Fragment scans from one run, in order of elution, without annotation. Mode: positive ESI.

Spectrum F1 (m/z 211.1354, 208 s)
[147.155, 0.42] [151.131, 0.12] [153.121, 0.06] [165.160, 0.07] [169.138, 0.09] [175.125, 0.13] [183.141, 0.04] [193.127, 1.00]

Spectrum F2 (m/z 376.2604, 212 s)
[209.074, 0.08] [293.227, 1.00] [294.189, 0.05] [302.267, 0.52] [358.445, 0.64] [359.326, 0.42]

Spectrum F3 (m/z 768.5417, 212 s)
[376.335, 0.31] [392.070, 0.08] [393.334, 0.21] [749.872, 0.05] [751.476, 1.00]

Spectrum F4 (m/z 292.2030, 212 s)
[97.122, 0.05] [101.107, 0.04] [115.112, 0.04] [131.103, 0.34] [169.120, 0.11] [209.159, 0.57] [210.167, 0.14] [218.191, 0.05] [219.114, 0.07] [221.144, 0.08] [256.180, 0.05] [257.311, 0.11] [274.119, 0.37] [275.203, 1.00]

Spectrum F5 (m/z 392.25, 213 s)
[308.198, 1.00] [374.245, 0.49] [392.255, 0.48]

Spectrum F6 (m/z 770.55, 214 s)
[376.383, 0.09] [377.338, 0.10] [378.414, 0.05] [393.363, 0.21] [394.424, 0.13] [395.382, 0.17] [735.354, 0.16] [738.557, 0.05] [752.505, 0.12] [753.581, 1.00] [760.464, 0.05]

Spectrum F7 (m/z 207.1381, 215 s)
[57.071, 0.13] [109.070, 0.05] [113.098, 0.08] [119.159, 0.05] [133.028, 0.18] [137.068, 0.08] [149.087, 0.31] [151.068, 0.30] [161.173, 0.23] [165.131, 0.25] [179.164, 0.14] [189.133, 1.00]

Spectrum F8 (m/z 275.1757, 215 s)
[149.135, 0.06] [153.182, 0.05] [163.094, 0.05] [200.978, 0.05] [215.221, 0.21] [217.160, 0.13] [219.116, 0.97] [229.225, 0.13] [233.183, 0.12] [239.228, 0.14] [240.253, 0.14] [247.222, 0.09] [257.207, 0.74] [258.141, 1.00]

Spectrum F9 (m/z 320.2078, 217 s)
[97.051, 0.08] [113.045, 0.18] [123.049, 0.08] [127.043, 0.11] [139.053, 0.09] [167.053, 0.08] [185.102, 0.25] [195.105, 0.08] [226.985, 0.16] [235.150, 0.10] [245.076, 0.18] [285.131, 0.43] [302.242, 0.28] [303.173, 1.00]

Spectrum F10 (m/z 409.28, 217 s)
[292.222, 0.12] [293.210, 0.17] [309.186, 0.10] [333.287, 0.08] [373.219, 0.07] [390.480, 0.04] [391.348, 0.43] [392.280, 1.00]

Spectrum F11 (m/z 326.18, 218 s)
[133.053, 0.17] [221.090, 0.30] [308.358, 0.11] [309.207, 1.00]

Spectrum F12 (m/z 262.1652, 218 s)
[97.066, 0.05] [107.941, 0.05] [149.060, 0.16] [161.951, 0.06] [187.928, 0.05] [219.139, 0.10] [230.117, 0.11] [244.144, 0.10] [258.764, 0.05] [260.148, 0.07] [262.162, 1.00]

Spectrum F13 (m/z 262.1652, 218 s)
[97.116, 0.17] [109.082, 0.16] [113.042, 0.11] [127.117, 0.21] [149.090, 0.13] [185.133, 0.13] [189.175, 0.10] [204.152, 0.09] [217.179, 0.26] [219.216, 0.11] [226.987, 0.77] [235.233, 0.12] [244.143, 0.50] [245.118, 1.00]

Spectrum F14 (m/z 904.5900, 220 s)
[323.393, 0.26] [503.341, 0.22] [573.635, 0.19] [627.774, 0.43] [630.035, 0.14] [695.528, 0.14] [784.683, 0.17] [814.671, 0.18] [851.787, 0.19] [868.378, 0.18] [869.687, 0.47] [872.610, 0.22] [886.768, 1.00] [887.662, 0.62]

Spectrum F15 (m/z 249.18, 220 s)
[109.089, 0.08] [127.045, 0.15] [135.066, 0.16] [149.080, 0.36] [163.100, 0.06] [175.126, 0.23] [179.089, 0.17] [189.174, 0.10] [191.201, 0.08] [193.148, 0.14] [203.075, 0.14] [207.243, 0.05] [221.120, 0.18] [231.166, 1.00]

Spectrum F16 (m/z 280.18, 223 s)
[89.076, 0.48] [145.068, 1.00] [149.129, 0.11] [150.061, 0.11] [151.037, 0.31] [205.120, 0.26] [206.084, 0.71] [207.063, 0.20] [220.184, 0.06] [262.177, 0.38] [263.171, 0.67]

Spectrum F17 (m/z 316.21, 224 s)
[102.098, 0.82] [176.154, 0.14] [184.175, 0.16] [216.139, 1.00] [239.125, 0.10] [253.151, 0.07] [255.241, 0.08] [260.128, 0.13] [263.226, 0.07] [281.210, 0.24] [284.276, 0.05] [297.355, 0.05] [298.201, 0.34] [299.179, 0.84]

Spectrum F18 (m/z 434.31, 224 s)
[123.139, 0.11] [158.133, 0.25] [169.125, 0.09] [350.206, 0.19] [375.180, 0.08] [376.245, 0.50] [377.330, 0.14] [398.452, 0.11] [399.313, 0.35] [415.435, 0.11] [416.309, 0.96] [417.258, 1.00] [425.688, 0.15] [426.353, 0.11]

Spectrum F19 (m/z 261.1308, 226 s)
[149.140, 0.19] [185.221, 0.07] [187.216, 0.08] [189.213, 0.07] [201.174, 0.15] [203.138, 0.13] [205.217, 0.21] [215.175, 0.38] [217.141, 0.10] [219.221, 0.09] [231.230, 0.07] [233.194, 0.25] [243.169, 1.00] [244.090, 0.15]

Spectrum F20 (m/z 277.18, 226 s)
[149.060, 0.04] [159.117, 0.02] [165.055, 0.05] [183.117, 0.03] [193.123, 0.02] [201.128, 0.02] [221.118, 0.39] [235.170, 0.05] [277.178, 1.00]

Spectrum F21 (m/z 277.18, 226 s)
[137.069, 0.04] [149.155, 0.05] [155.087, 0.06] [165.096, 0.06] [201.148, 0.04] [203.086, 0.12] [217.133, 0.05] [219.173, 0.08] [221.103, 1.00] [231.230, 0.05] [235.138, 0.20] [249.154, 0.09] [259.175, 0.63]

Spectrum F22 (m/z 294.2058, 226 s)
[123.104, 0.24] [137.141, 0.13] [149.159, 0.26] [159.112, 0.12] [177.138, 0.13] [179.204, 0.14] [181.075, 0.10] [221.154, 0.39] [222.148, 0.13] [235.115, 0.49] [237.126, 0.37] [259.226, 0.16] [277.212, 1.00] [278.146, 0.24]

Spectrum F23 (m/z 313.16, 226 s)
[123.042, 0.03] [137.058, 0.02] [138.065, 0.03] [181.084, 0.22] [183.063, 0.11] [195.100, 0.06] [197.079, 0.02] [197.115, 0.01] [239.127, 0.02] [253.142, 0.01] [255.121, 0.05] [313.163, 1.00]

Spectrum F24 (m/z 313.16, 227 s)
[123.036, 0.15] [137.047, 0.17] [138.117, 0.05] [181.082, 1.00] [183.061, 0.38] [195.103, 0.54] [197.104, 0.17] [225.193, 0.07] [239.148, 0.19] [253.118, 0.13] [255.153, 0.66] [267.233, 0.05] [281.193, 0.12] [295.202, 0.22]

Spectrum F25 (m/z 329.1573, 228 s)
[123.023, 0.11] [137.051, 0.24] [139.065, 0.09] [181.095, 0.19] [183.089, 0.25] [195.096, 0.15] [197.145, 0.51] [211.203, 0.05] [237.217, 0.05] [239.114, 0.06] [246.993, 0.12] [255.136, 1.00] [269.158, 0.16] [311.241, 0.09]

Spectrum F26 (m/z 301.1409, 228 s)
[123.081, 0.21] [165.064, 0.24] [203.150, 0.16] [209.101, 0.14] [213.122, 0.45] [219.095, 0.33] [241.209, 0.17] [243.126, 0.20] [245.114, 0.46] [257.196, 0.17] [269.219, 0.30] [273.265, 0.23] [283.222, 1.00] [284.175, 0.20]

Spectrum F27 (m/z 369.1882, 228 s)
[105.112, 0.15] [123.075, 0.19] [177.157, 0.19] [181.079, 0.21] [183.044, 0.18] [197.036, 0.34] [235.146, 0.23] [237.108, 0.60] [251.225, 0.15] [287.118, 0.28] [295.175, 0.71] [309.171, 1.00] [313.158, 0.18] [351.319, 0.19]

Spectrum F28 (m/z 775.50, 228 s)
[398.242, 0.56] [399.245, 1.00] [400.248, 0.60]

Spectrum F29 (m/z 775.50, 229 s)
[398.332, 0.65] [399.257, 1.00] [400.209, 0.62]

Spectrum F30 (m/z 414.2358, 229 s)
[223.165, 0.16] [255.121, 0.16] [281.200, 0.33] [295.320, 0.22] [297.241, 0.14] [332.281, 0.13] [339.312, 0.27] [353.251, 0.39] [354.300, 0.24] [355.230, 0.21] [356.291, 0.33] [357.326, 0.15] [396.274, 0.45] [397.232, 1.00]

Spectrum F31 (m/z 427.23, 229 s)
[177.095, 0.21] [181.076, 0.22] [183.003, 0.16] [195.112, 0.34] [235.105, 0.62] [237.183, 0.22] [255.089, 0.48] [279.121, 0.20] [293.169, 0.29] [295.139, 0.40] [345.142, 0.24] [353.169, 0.72] [367.186, 1.00] [410.315, 0.35]

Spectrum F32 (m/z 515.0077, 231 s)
[104.992, 0.32] [186.996, 1.00] [268.999, 0.45]

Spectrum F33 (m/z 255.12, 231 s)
[123.011, 0.49] [137.038, 0.37] [138.022, 0.08] [173.071, 0.07] [181.070, 1.00] [186.954, 0.21] [195.088, 0.19] [197.052, 0.07] [209.145, 0.08] [223.084, 0.10] [237.161, 0.54] [238.096, 0.06]

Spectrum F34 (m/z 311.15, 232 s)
[123.042, 0.14] [137.058, 0.04] [139.073, 0.04] [181.084, 0.26] [193.084, 0.06] [195.099, 0.04] [223.131, 0.05] [237.110, 0.13] [237.147, 0.04] [251.126, 0.08] [251.162, 0.05] [253.105, 0.04] [253.142, 0.06] [311.147, 1.00]

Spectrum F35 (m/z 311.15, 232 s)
[123.088, 0.38] [137.023, 0.19] [139.067, 0.21] [165.157, 0.15] [177.133, 0.18] [179.130, 0.23] [181.093, 0.74] [193.103, 0.26] [195.219, 0.19] [223.123, 0.27] [237.143, 0.64] [251.183, 1.00] [253.220, 0.37] [293.184, 0.57]

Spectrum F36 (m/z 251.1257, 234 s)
[123.096, 0.17] [149.161, 0.05] [163.205, 0.07] [191.193, 0.12] [193.067, 0.57] [195.165, 0.07] [205.213, 0.06] [209.261, 0.09] [215.250, 0.06] [233.131, 1.00]

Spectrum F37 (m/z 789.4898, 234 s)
[398.242, 1.00] [414.237, 0.56]

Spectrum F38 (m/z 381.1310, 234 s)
[193.150, 0.23] [209.178, 0.13] [223.139, 0.13] [237.201, 0.11] [249.118, 0.20] [251.162, 0.12] [263.264, 0.13] [265.207, 0.13] [293.143, 0.16] [299.080, 1.00] [307.136, 0.30] [321.119, 0.49] [323.335, 0.18] [363.286, 0.28]

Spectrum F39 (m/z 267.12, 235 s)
[121.088, 0.12] [123.106, 0.18] [153.164, 0.16] [167.157, 0.12] [169.168, 0.13] [179.122, 0.40] [185.123, 0.22] [193.138, 0.72] [197.104, 0.40] [207.139, 0.27] [209.089, 0.82] [221.225, 0.13] [231.278, 0.25] [249.164, 1.00]

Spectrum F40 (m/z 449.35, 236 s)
[306.853, 0.14] [376.260, 1.00] [449.351, 0.30]

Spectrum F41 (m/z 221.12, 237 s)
[89.051, 0.05] [99.052, 1.00] [123.163, 0.05] [133.105, 0.10] [149.124, 0.16] [151.143, 0.06] [161.072, 0.11] [163.088, 0.14] [165.099, 0.57] [175.158, 0.09] [177.139, 0.08] [179.082, 0.27] [193.176, 0.13] [203.138, 0.94]

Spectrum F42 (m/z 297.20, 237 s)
[151.073, 0.06] [165.089, 0.14] [181.084, 0.05] [195.099, 0.75] [227.126, 0.75] [297.204, 1.00]

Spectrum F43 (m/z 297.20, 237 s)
[165.191, 0.04] [179.188, 0.09] [181.069, 0.08] [195.084, 0.20] [196.076, 0.07] [227.097, 1.00] [237.234, 0.05] [265.219, 0.04] [279.229, 0.21]

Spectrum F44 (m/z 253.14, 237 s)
[123.097, 0.19] [140.179, 0.06] [165.179, 0.11] [177.183, 0.08] [179.081, 0.10] [183.109, 0.21] [193.068, 0.24] [195.202, 0.33] [197.102, 0.07] [207.161, 0.06] [217.156, 0.14] [221.125, 0.13] [235.167, 1.00] [236.213, 0.06]

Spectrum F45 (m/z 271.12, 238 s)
[113.117, 0.07] [123.079, 0.11] [137.078, 0.29] [139.069, 0.32] [181.117, 0.12] [183.089, 0.13] [189.116, 0.08] [197.130, 1.00] [211.114, 0.15] [225.227, 0.11] [235.236, 0.09] [239.261, 0.09] [253.182, 0.41] [254.312, 0.14]

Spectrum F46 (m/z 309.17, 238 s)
[123.113, 0.23] [179.115, 0.25] [193.165, 0.25] [207.096, 0.14] [209.150, 0.12] [221.101, 0.60] [226.996, 0.29] [235.148, 0.23] [249.125, 0.51] [251.075, 0.46] [253.177, 0.72] [263.165, 0.18] [277.165, 0.50] [291.178, 1.00]

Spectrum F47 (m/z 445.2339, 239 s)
[123.042, 0.27] [181.084, 0.84] [183.062, 0.37] [195.099, 0.89] [197.115, 0.24] [237.145, 0.22] [239.125, 0.44] [253.142, 1.00] [255.119, 0.31] [255.158, 0.36] [313.163, 0.45] [313.199, 0.57] [371.208, 0.83] [385.258, 0.47]

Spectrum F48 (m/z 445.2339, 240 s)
[137.097, 0.21] [181.031, 0.33] [195.077, 0.56] [239.091, 0.18] [253.126, 0.54] [255.164, 0.39] [311.244, 0.35] [313.188, 0.72] [333.077, 0.33] [371.283, 1.00] [385.332, 0.67] [427.299, 0.24] [429.084, 0.65] [436.703, 0.38]

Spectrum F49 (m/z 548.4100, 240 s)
[171.150, 1.00] [172.153, 0.64] [173.165, 0.21] [376.260, 0.19] [377.264, 0.37]

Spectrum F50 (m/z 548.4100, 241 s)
[171.158, 1.00] [172.135, 0.69] [173.153, 0.49] [376.292, 0.38] [377.296, 0.42]

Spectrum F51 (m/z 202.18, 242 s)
[62.043, 0.10] [102.103, 1.00] [146.123, 0.20] [184.182, 0.13] [185.096, 0.47]

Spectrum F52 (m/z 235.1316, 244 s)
[159.149, 0.17] [160.202, 0.05] [218.085, 0.32] [219.090, 1.00]

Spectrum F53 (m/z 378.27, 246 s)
[209.239, 0.06] [210.036, 0.13] [211.176, 0.06] [276.285, 0.06] [292.285, 0.22] [293.303, 0.26] [294.281, 0.64] [295.225, 0.51] [302.325, 0.10] [303.346, 0.33] [304.325, 0.38] [320.361, 0.05] [359.336, 0.31] [360.395, 1.00]

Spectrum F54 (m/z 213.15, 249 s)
[108.970, 0.04] [138.107, 0.60] [139.157, 0.11] [140.068, 0.08] [149.151, 0.06] [151.159, 0.05] [153.126, 0.24] [155.152, 0.14] [177.173, 0.07] [185.112, 0.17] [195.134, 1.00] [196.212, 0.13]

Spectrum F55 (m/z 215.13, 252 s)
[95.130, 0.11] [97.032, 0.88] [99.028, 0.19] [138.178, 0.12] [140.174, 0.23] [155.130, 0.36] [156.155, 0.12] [157.096, 0.12] [159.126, 0.09] [168.165, 0.07] [169.200, 0.30] [181.116, 0.08] [187.161, 0.16] [197.170, 1.00]

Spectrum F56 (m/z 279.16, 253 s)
[137.097, 0.05] [149.024, 0.37] [149.060, 0.06] [221.115, 0.15] [248.975, 1.00] [250.954, 0.30] [261.148, 0.06] [279.157, 0.53]

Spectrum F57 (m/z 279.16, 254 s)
[149.089, 0.23] [205.038, 1.00] [221.194, 0.05] [261.139, 0.22]

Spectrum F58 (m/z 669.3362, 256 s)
[277.337, 0.05] [295.286, 0.62] [340.083, 0.17] [651.131, 0.12] [652.217, 1.00]

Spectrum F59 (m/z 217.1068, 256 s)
[111.044, 0.04] [116.107, 0.02] [147.081, 0.02] [149.060, 0.02] [155.071, 0.13] [159.081, 0.02] [161.060, 0.07] [161.096, 0.03] [173.081, 0.09] [175.112, 0.03] [189.056, 0.02] [189.092, 0.09] [189.128, 0.02] [217.107, 1.00]

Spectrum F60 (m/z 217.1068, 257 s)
[98.098, 0.27] [113.134, 0.08] [116.107, 0.23] [138.167, 0.09] [149.158, 0.15] [155.188, 0.69] [161.173, 0.10] [170.172, 0.12] [172.199, 0.10] [173.090, 0.73] [187.219, 0.17] [189.175, 0.22] [199.179, 1.00] [200.217, 0.16]

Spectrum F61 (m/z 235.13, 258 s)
[113.042, 0.43] [123.147, 0.06] [135.136, 0.07] [153.166, 0.08] [167.096, 0.22] [177.139, 0.09] [179.178, 0.11] [189.200, 0.09] [191.193, 0.04] [193.186, 0.05] [207.143, 0.12] [217.148, 1.00] [218.151, 0.07] [219.010, 0.11]

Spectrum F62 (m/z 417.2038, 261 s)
[173.156, 0.05] [195.147, 0.04] [329.292, 0.05] [357.201, 0.09] [370.360, 0.05] [372.299, 0.14] [382.258, 0.05] [387.127, 0.14] [399.228, 0.36] [400.243, 1.00] [408.988, 0.09]

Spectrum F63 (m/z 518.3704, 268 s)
[142.159, 0.44] [143.118, 1.00] [143.163, 0.17]

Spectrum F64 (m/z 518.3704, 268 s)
[142.150, 0.22] [143.066, 1.00] [501.316, 0.11] [509.850, 0.06]

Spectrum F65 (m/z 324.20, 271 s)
[152.155, 0.26] [173.035, 0.22] [193.148, 0.22] [211.156, 0.24] [240.205, 0.25] [253.269, 0.18] [254.199, 0.16] [255.259, 0.66] [266.159, 0.20] [267.225, 0.25] [289.229, 0.38] [306.227, 1.00] [307.223, 0.37] [316.164, 0.37]

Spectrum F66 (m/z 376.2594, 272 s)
[209.238, 0.11] [275.184, 0.05] [292.190, 0.13] [293.191, 1.00] [294.109, 0.06] [302.180, 0.51] [358.241, 0.64] [359.268, 0.21]

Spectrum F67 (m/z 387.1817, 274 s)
[105.070, 1.00] [175.016, 0.04] [181.084, 0.04] [183.063, 0.08] [195.100, 0.05] [255.121, 0.11] [331.131, 0.09]

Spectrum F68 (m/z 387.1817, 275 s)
[105.074, 1.00] [119.085, 0.07] [127.037, 0.12] [171.149, 0.18] [181.104, 0.07] [183.088, 0.09] [195.118, 0.12] [255.117, 0.24] [263.087, 0.13] [265.155, 0.07] [281.110, 0.37] [313.177, 0.12] [331.144, 0.53] [369.228, 0.07]

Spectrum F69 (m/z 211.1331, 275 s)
[107.086, 0.06] [109.065, 0.06] [109.101, 0.08] [119.086, 0.07] [123.081, 0.14] [123.117, 0.08] [137.097, 0.08] [147.117, 0.31] [151.112, 1.00] [153.091, 0.08] [165.128, 0.16] [175.112, 0.12] [193.123, 0.45] [211.133, 0.57]

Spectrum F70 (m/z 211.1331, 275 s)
[109.145, 0.04] [123.159, 0.04] [147.123, 0.39] [151.089, 0.12] [153.097, 0.06] [165.134, 0.13] [169.189, 0.08] [175.143, 0.14] [193.132, 1.00]

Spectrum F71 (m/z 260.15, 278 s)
[99.091, 0.07] [109.130, 0.08] [137.117, 0.10] [155.118, 0.15] [165.175, 0.12] [169.064, 0.72] [179.210, 0.08] [183.094, 0.39] [185.171, 0.11] [197.147, 0.23] [215.028, 0.12] [225.128, 0.61] [242.269, 0.18] [243.128, 1.00]

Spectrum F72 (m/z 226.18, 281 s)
[95.085, 0.03] [107.086, 0.02] [121.101, 0.02] [124.112, 0.02] [163.149, 0.15] [173.133, 0.04] [180.175, 0.26] [181.159, 0.09] [191.144, 0.02] [198.186, 0.13] [208.170, 0.41] [209.154, 0.04] [226.181, 1.00]

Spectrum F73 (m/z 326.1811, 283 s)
[133.082, 0.19] [177.100, 0.05] [221.092, 0.35] [255.129, 0.13] [308.280, 0.05] [309.159, 1.00]

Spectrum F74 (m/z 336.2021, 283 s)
[101.132, 0.11] [115.104, 0.37] [123.075, 0.49] [169.142, 0.36] [173.209, 0.13] [201.192, 0.13] [243.151, 0.23] [251.313, 0.13] [252.169, 0.17] [290.260, 0.11] [291.275, 0.19] [301.244, 0.58] [318.309, 1.00] [319.224, 0.92]

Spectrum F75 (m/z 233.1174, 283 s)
[149.060, 0.80] [205.123, 1.00] [233.118, 0.47]

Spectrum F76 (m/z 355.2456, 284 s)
[165.107, 0.07] [195.112, 0.59] [209.204, 0.04] [241.163, 1.00] [277.208, 0.13] [285.181, 0.81] [309.279, 0.05] [337.247, 0.05]

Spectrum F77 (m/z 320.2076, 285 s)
[97.130, 0.10] [99.110, 0.06] [113.069, 0.24] [123.098, 0.11] [127.065, 0.10] [139.086, 0.11] [185.176, 0.21] [227.052, 0.14] [235.193, 0.10] [245.170, 0.17] [267.241, 0.07] [285.247, 0.40] [302.254, 0.32] [303.182, 1.00]

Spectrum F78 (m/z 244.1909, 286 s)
[167.124, 0.10] [169.140, 0.06] [184.207, 0.08] [199.236, 0.06] [209.182, 0.07] [212.166, 0.06] [226.168, 1.00] [227.141, 0.52]

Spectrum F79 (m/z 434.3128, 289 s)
[293.070, 0.05] [338.019, 0.05] [338.763, 0.05] [360.293, 0.04] [372.326, 0.04] [375.446, 0.06] [376.278, 1.00] [377.318, 0.28] [382.094, 0.06] [389.277, 0.04] [390.345, 0.11] [405.058, 0.05] [417.291, 0.27] [426.118, 0.16]

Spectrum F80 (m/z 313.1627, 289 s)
[123.042, 0.04] [137.058, 0.02] [138.065, 0.06] [181.084, 0.41] [183.063, 0.23] [195.100, 0.09] [239.126, 0.02] [255.121, 0.08] [283.114, 0.02] [313.163, 1.00]

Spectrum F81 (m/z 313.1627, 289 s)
[123.037, 0.18] [137.054, 0.17] [138.105, 0.09] [155.103, 0.11] [181.076, 1.00] [183.063, 0.44] [195.107, 0.54] [197.122, 0.11] [239.198, 0.16] [253.199, 0.16] [255.091, 0.59] [267.124, 0.08] [277.235, 0.09] [295.191, 0.73]

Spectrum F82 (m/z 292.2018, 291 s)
[101.075, 0.05] [115.026, 0.06] [131.053, 0.19] [142.943, 0.04] [169.199, 0.15] [209.199, 0.29] [210.195, 0.10] [221.209, 0.14] [222.233, 0.07] [229.216, 0.06] [247.144, 0.05] [257.251, 0.09] [274.024, 0.40] [275.205, 1.00]

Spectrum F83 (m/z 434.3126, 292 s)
[123.071, 0.05] [263.244, 0.13] [293.834, 0.08] [337.700, 0.08] [353.319, 0.04] [376.289, 1.00] [377.147, 0.05] [381.802, 0.05] [389.194, 0.15] [399.363, 0.07] [402.294, 0.07] [416.252, 0.21] [417.317, 0.13] [425.933, 0.31]

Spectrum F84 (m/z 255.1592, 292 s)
[109.101, 0.05] [137.096, 0.04] [139.076, 0.05] [149.133, 0.04] [151.148, 0.05] [193.159, 0.05] [195.138, 1.00] [255.158, 0.13]

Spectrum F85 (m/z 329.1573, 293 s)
[123.035, 0.15] [137.042, 0.30] [139.097, 0.05] [165.022, 0.06] [181.081, 0.15] [183.019, 0.30] [195.155, 0.26] [197.058, 0.38] [237.066, 0.05] [239.124, 0.07] [252.994, 0.08] [255.084, 1.00] [269.200, 0.07] [311.176, 0.15]

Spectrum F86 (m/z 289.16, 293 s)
[149.060, 1.00] [153.101, 0.26] [163.109, 0.22] [187.112, 0.26] [189.112, 0.22] [213.117, 0.20] [215.143, 0.28] [229.160, 0.33] [233.116, 0.24] [243.144, 0.33] [243.178, 0.29] [248.149, 0.20] [269.331, 0.21] [271.170, 0.45]

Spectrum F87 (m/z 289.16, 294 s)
[139.049, 0.05] [140.110, 0.06] [167.099, 0.09] [197.111, 0.06] [229.245, 0.10] [231.149, 0.07] [233.137, 0.09] [243.157, 0.11] [247.208, 0.06] [253.271, 0.15] [254.215, 0.12] [261.248, 0.10] [271.167, 1.00] [272.131, 0.45]

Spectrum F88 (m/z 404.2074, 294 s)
[137.143, 0.05] [197.177, 0.08] [198.135, 0.04] [255.212, 0.07] [256.163, 0.04] [272.094, 0.04] [329.318, 0.05] [330.261, 0.14] [341.302, 0.07] [359.105, 0.20] [369.339, 0.05] [376.425, 0.06] [387.226, 1.00]

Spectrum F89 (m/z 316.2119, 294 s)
[102.091, 0.27] [115.039, 0.01] [123.117, 0.08] [128.107, 0.01] [159.065, 0.02] [176.092, 0.07] [184.170, 0.02] [216.124, 0.24] [316.212, 1.00]

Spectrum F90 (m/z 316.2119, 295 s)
[102.101, 0.95] [123.094, 0.15] [176.100, 0.14] [184.104, 0.20] [216.126, 1.00] [253.193, 0.10] [255.249, 0.08] [260.222, 0.08] [270.207, 0.05] [271.182, 0.08] [281.118, 0.15] [284.296, 0.04] [298.206, 0.25] [299.159, 0.56]

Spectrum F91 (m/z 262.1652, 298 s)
[129.091, 0.33] [135.081, 0.20] [149.060, 0.61] [150.064, 0.23] [188.107, 0.19] [202.122, 0.57] [204.103, 0.68] [216.147, 0.72] [230.118, 1.00] [234.159, 0.21] [244.144, 0.49] [244.169, 0.25] [246.134, 0.23] [260.148, 0.20]

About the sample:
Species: Homo sapiens
Instrument: LTQ Orbitrap Velos
Run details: method: lipidomics, positive mode, HSS T3 column, LTQ Orbitrap Velos; material: primary human microvascular endothelial cells; time: 36 h; extract: MPLEx chloroform phase (lipids); treatment: mock infection
Data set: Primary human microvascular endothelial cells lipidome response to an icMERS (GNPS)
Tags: omics, lipidomics, MERS-CoV
